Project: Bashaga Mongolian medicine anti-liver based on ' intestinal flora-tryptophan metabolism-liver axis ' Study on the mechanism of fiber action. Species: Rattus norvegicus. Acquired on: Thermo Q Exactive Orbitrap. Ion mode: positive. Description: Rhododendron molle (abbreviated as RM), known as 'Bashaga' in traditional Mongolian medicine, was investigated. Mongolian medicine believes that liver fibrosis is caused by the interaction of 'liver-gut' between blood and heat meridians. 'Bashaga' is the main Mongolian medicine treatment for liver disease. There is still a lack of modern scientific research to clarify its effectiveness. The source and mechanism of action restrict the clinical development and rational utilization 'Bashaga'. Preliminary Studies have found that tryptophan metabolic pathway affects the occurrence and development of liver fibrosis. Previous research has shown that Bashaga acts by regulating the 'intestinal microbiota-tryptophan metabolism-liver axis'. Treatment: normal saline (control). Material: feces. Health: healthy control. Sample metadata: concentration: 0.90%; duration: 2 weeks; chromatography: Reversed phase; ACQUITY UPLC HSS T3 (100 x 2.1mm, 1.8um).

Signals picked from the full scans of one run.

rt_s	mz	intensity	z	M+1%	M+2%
640	128.951	4.2e5	-	-	-
640	185.989	4.2e5	-	-	-
640	182.022	3.9e5	-	-	-
640	331.207	3.8e5	-	-	-
640	808.578	3.5e5	-	-	-
640	172.957	3.1e5	-	-	-
640	187.127	2.4e5	-	-	-
640	243.084	2.2e5	-	-	-
642	446.832	1.4e6	-	-	-
642	163.991	1.2e6	-	-	-
642	429.373	1.0e6	-	-	-
642	460.301	9.7e5	2	65	-
642	449.311	5.0e5	-	-	-
642	427.358	3.4e5	-	-	-
642	443.808	3.1e5	-	-	-
642	307.227	2.9e5	-	-	-
642	167.982	2.7e5	-	-	-
642	257.115	2.3e5	-	-	-
645	461.363	1.7e6	-	-	-
645	853.585	1.5e6	1	55	-
645	443.352	1.4e6	-	-	-
645	484.352	1.4e6	-	-	-
645	438.288	1.1e6	-	-	-
645	130.154	7.7e5	-	-	-
645	485.357	7.2e5	-	-	-
645	433.332	5.2e5	-	-	-
645	247.167	3.7e5	-	-	-
645	199.976	2.6e5	-	-	-
645	101.071	2.2e5	-	-	-
647	363.290	1.7e6	-	-	-
647	575.468	8.5e5	1	43	-
647	135.117	5.3e5	-	-	-
647	177.164	4.6e5	-	-	-
647	163.148	4.5e5	-	-	-
647	401.342	3.5e5	-	-	-
647	638.536	3.0e5	-	-	-
647	139.994	2.1e5	-	-	-
649	606.413	1.5e6	-	-	-
649	162.907	3.6e5	-	-	-
649	693.475	2.3e5	-	-	-
649	519.278	2.2e5	-	-	-
651	483.382	1.9e6	-	-	-
651	586.878	1.6e6	2	83	-
651	439.321	1.2e6	-	-	-
651	165.091	8.9e5	-	-	-
651	425.378	6.0e5	-	-	-
651	421.795	3.2e5	-	-	-
651	174.128	2.7e5	-	-	-
651	304.300	2.4e5	-	-	-
651	291.232	2.3e5	-	-	-
651	397.347	2.1e5	-	-	-
653	564.865	2.0e6	2	76	-
653	545.330	1.0e6	-	-	-
653	399.326	9.0e5	1	36	-
653	441.331	4.3e5	-	-	-
653	226.952	2.7e5	-	-	-
653	243.942	2.0e5	-	-	-
655	399.363	1.8e6	1	30	-
655	685.460	1.3e6	-	-	-
655	296.295	6.9e5	-	-	-
655	533.328	4.6e5	2	80	-
655	658.401	4.0e5	-	-	-
655	221.012	3.8e5	-	-	-
655	195.009	2.1e5	-	-	-
655	200.268	2.0e5	-	-	-
655	387.199	1.9e5	-	-	-
655	572.365	1.8e5	-	-	-
655	200.162	1.7e5	-	-	-
655	325.938	1.6e5	-	-	-
657	496.348	2.1e6	-	-	-
657	663.448	2.0e6	-	-	-
657	974.662	1.9e6	-	-	-
657	487.835	5.3e5	-	-	-
657	465.821	3.1e5	-	-	-
657	381.315	2.8e5	-	-	-
659	299.258	2.1e6	-	-	-
659	643.912	2.0e6	2	60	-
659	930.636	1.9e6	-	-	-
659	281.248	6.5e5	-	-	-
662	886.610	2.1e6	-	-	-
662	589.429	1.9e6	1	46	-
662	891.565	1.7e6	-	-	-
662	624.377	9.9e5	-	-	-
662	542.390	7.7e5	-	-	-
662	473.399	6.8e5	-	-	-
662	936.595	4.8e5	-	-	-
662	370.332	4.8e5	-	-	-
664	175.148	2.3e6	-	-	-
664	481.366	2.3e6	-	-	-
664	545.402	2.2e6	-	-	-
664	229.195	2.1e6	-	-	-
664	191.180	2.0e6	-	-	-
664	315.269	1.9e6	-	-	-
664	602.364	1.8e6	1	35	-
664	215.180	1.7e6	-	-	-
664	233.190	1.6e6	-	-	-
664	257.227	1.4e6	-	-	-
664	133.101	1.4e6	-	-	-
664	231.211	1.3e6	-	-	-
664	247.206	1.3e6	-	-	-
